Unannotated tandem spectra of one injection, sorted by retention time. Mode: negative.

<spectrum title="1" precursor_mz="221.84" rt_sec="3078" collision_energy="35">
<msms>
<ion x="74.76" intensity="112"/>
<ion x="125.91" intensity="56"/>
<ion x="175.93" intensity="50"/>
<ion x="177.30" intensity="103"/>
<ion x="177.92" intensity="52"/>
<ion x="191.31" intensity="46"/>
<ion x="201.13" intensity="90"/>
<ion x="203.22" intensity="519"/>
<ion x="203.94" intensity="999"/>
<ion x="204.74" intensity="113"/>
</msms>
</spectrum>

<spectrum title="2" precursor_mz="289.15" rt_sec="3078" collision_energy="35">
<msms>
<ion x="244.84" intensity="51"/>
<ion x="253.20" intensity="130"/>
<ion x="254.98" intensity="72"/>
<ion x="271.13" intensity="999"/>
</msms>
</spectrum>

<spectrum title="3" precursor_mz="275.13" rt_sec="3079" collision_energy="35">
<msms>
<ion x="230.97" intensity="62"/>
<ion x="239.06" intensity="257"/>
<ion x="257.17" intensity="999"/>
</msms>
</spectrum>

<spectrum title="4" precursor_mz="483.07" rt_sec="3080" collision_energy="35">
<msms>
<ion x="222.06" intensity="114"/>
<ion x="292.02" intensity="114"/>
<ion x="340.30" intensity="127"/>
<ion x="386.16" intensity="353"/>
<ion x="391.34" intensity="458"/>
<ion x="395.02" intensity="97"/>
<ion x="399.05" intensity="217"/>
<ion x="410.35" intensity="114"/>
<ion x="415.00" intensity="648"/>
<ion x="423.80" intensity="136"/>
<ion x="437.11" intensity="999"/>
<ion x="440.10" intensity="290"/>
<ion x="447.20" intensity="154"/>
<ion x="451.72" intensity="205"/>
<ion x="464.46" intensity="413"/>
<ion x="465.14" intensity="625"/>
<ion x="465.97" intensity="537"/>
<ion x="474.53" intensity="429"/>
</msms>
</spectrum>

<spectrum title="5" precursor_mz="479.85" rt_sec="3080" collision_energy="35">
<msms>
<ion x="277.11" intensity="133"/>
<ion x="331.11" intensity="131"/>
<ion x="351.97" intensity="168"/>
<ion x="363.33" intensity="175"/>
<ion x="365.05" intensity="144"/>
<ion x="397.45" intensity="131"/>
<ion x="411.75" intensity="183"/>
<ion x="422.96" intensity="336"/>
<ion x="429.24" intensity="218"/>
<ion x="433.37" intensity="511"/>
<ion x="434.17" intensity="999"/>
<ion x="435.21" intensity="141"/>
<ion x="437.01" intensity="211"/>
<ion x="443.01" intensity="192"/>
<ion x="456.31" intensity="234"/>
<ion x="461.07" intensity="389"/>
<ion x="462.15" intensity="733"/>
<ion x="469.85" intensity="156"/>
</msms>
</spectrum>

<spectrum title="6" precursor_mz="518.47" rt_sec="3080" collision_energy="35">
<msms>
<ion x="217.90" intensity="173"/>
<ion x="260.02" intensity="78"/>
<ion x="261.19" intensity="90"/>
<ion x="346.92" intensity="153"/>
<ion x="378.30" intensity="77"/>
<ion x="434.87" intensity="80"/>
<ion x="450.95" intensity="162"/>
<ion x="454.15" intensity="125"/>
<ion x="455.41" intensity="142"/>
<ion x="457.80" intensity="175"/>
<ion x="472.00" intensity="999"/>
<ion x="472.97" intensity="316"/>
<ion x="475.09" intensity="100"/>
<ion x="482.05" intensity="294"/>
<ion x="483.05" intensity="103"/>
<ion x="488.89" intensity="105"/>
<ion x="500.82" intensity="341"/>
<ion x="509.73" intensity="329"/>
</msms>
</spectrum>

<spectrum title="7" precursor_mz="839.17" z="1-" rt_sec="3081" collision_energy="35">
<msms>
<ion x="371.20" intensity="276"/>
<ion x="456.34" intensity="348"/>
<ion x="743.73" intensity="795"/>
<ion x="750.28" intensity="626"/>
<ion x="776.15" intensity="573"/>
<ion x="795.50" intensity="472"/>
<ion x="821.62" intensity="999"/>
<ion x="823.17" intensity="132"/>
<ion x="829.70" intensity="952"/>
</msms>
</spectrum>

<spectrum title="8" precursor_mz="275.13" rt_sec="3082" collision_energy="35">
<msms>
<ion x="239.10" intensity="288"/>
<ion x="257.14" intensity="999"/>
</msms>
</spectrum>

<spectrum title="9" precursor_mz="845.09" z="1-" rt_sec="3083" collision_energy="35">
<msms>
<ion x="739.13" intensity="423"/>
<ion x="762.59" intensity="97"/>
<ion x="764.91" intensity="434"/>
<ion x="773.17" intensity="97"/>
<ion x="798.52" intensity="95"/>
<ion x="800.50" intensity="225"/>
<ion x="803.45" intensity="262"/>
<ion x="810.28" intensity="134"/>
<ion x="818.10" intensity="250"/>
<ion x="826.80" intensity="999"/>
<ion x="827.45" intensity="167"/>
</msms>
</spectrum>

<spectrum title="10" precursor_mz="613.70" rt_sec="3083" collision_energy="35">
<msms>
<ion x="356.17" intensity="53"/>
<ion x="403.09" intensity="79"/>
<ion x="513.26" intensity="169"/>
<ion x="516.81" intensity="64"/>
<ion x="522.81" intensity="70"/>
<ion x="527.64" intensity="70"/>
<ion x="528.27" intensity="113"/>
<ion x="532.15" intensity="95"/>
<ion x="549.93" intensity="191"/>
<ion x="553.18" intensity="70"/>
<ion x="556.12" intensity="81"/>
<ion x="566.96" intensity="534"/>
<ion x="568.07" intensity="322"/>
<ion x="578.56" intensity="82"/>
<ion x="586.10" intensity="115"/>
<ion x="590.54" intensity="55"/>
<ion x="595.22" intensity="999"/>
<ion x="596.11" intensity="175"/>
</msms>
</spectrum>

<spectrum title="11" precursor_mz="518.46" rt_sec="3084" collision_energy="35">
<msms>
<ion x="252.73" intensity="230"/>
<ion x="315.06" intensity="101"/>
<ion x="349.22" intensity="91"/>
<ion x="387.25" intensity="75"/>
<ion x="428.05" intensity="82"/>
<ion x="450.26" intensity="270"/>
<ion x="451.06" intensity="119"/>
<ion x="458.20" intensity="100"/>
<ion x="463.25" intensity="194"/>
<ion x="472.01" intensity="252"/>
<ion x="472.96" intensity="95"/>
<ion x="480.16" intensity="88"/>
<ion x="481.93" intensity="443"/>
<ion x="483.28" intensity="243"/>
<ion x="498.47" intensity="115"/>
<ion x="499.91" intensity="999"/>
<ion x="500.82" intensity="184"/>
<ion x="509.83" intensity="448"/>
</msms>
</spectrum>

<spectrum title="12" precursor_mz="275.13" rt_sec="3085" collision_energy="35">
<msms>
<ion x="213.33" intensity="51"/>
<ion x="239.09" intensity="241"/>
<ion x="257.12" intensity="999"/>
</msms>
</spectrum>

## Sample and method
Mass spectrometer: LTQ-FT (Thermo Fisher Scientific)
Sample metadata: blank injection
Data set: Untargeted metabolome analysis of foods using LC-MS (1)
